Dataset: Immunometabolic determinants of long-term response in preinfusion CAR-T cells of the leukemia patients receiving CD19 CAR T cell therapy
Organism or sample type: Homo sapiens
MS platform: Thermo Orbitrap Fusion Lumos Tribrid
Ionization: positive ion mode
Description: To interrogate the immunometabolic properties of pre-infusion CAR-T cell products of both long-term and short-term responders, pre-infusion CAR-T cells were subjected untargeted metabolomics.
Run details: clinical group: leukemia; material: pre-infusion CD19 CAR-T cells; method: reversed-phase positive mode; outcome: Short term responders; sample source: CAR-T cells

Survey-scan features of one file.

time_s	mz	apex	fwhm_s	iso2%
660	284.295	3.2e5	5	-
660	666.464	2.9e5	9	-
660	551.329	2.9e5	7	-
660	1060.784	1.7e5	32	-
660	882.670	1.7e5	7	-
661	111.092	1.4e6	9	-
661	178.284	5.2e5	4	-
662	310.311	6.6e5	4	-
662	709.515	1.8e5	7	-
662	607.392	1.2e6	7	-
662	721.508	7.4e5	9	-
662	144.982	6.3e5	66	-
662	146.980	2.9e5	72	-
662	840.153	2.7e5	4	-
663	135.079	4.8e5	4	-
663	139.074	4.5e5	4	-
663	125.084	4.0e5	5	-
663	125.094	1.8e5	3	-
664	111.092	1.1e6	3	-
665	124.052	4.2e5	26	-
666	137.082	7.7e5	6	-
668	934.640	9.0e5	3	26
668	850.251	4.5e5	53	-
668	336.326	2.8e5	3	-
668	929.741	2.6e5	7	-
668	939.761	2.1e5	27	-
668	995.248	2.0e5	6	-
668	889.774	1.8e5	6	-
670	370.355	5.6e5	9	-
671	124.052	4.3e5	13	-
671	413.266	1.9e5	3	-
671	279.159	1.9e5	3	-
671	124.091	1.8e5	14	-
671	202.089	2.6e5	2	-
672	178.283	4.5e5	3	-
672	999.290	3.8e5	18	-
672	1002.286	2.0e5	11	-
673	473.318	2.4e5	3	-
673	752.563	2.3e5	10	-
674	137.082	9.3e5	8	-
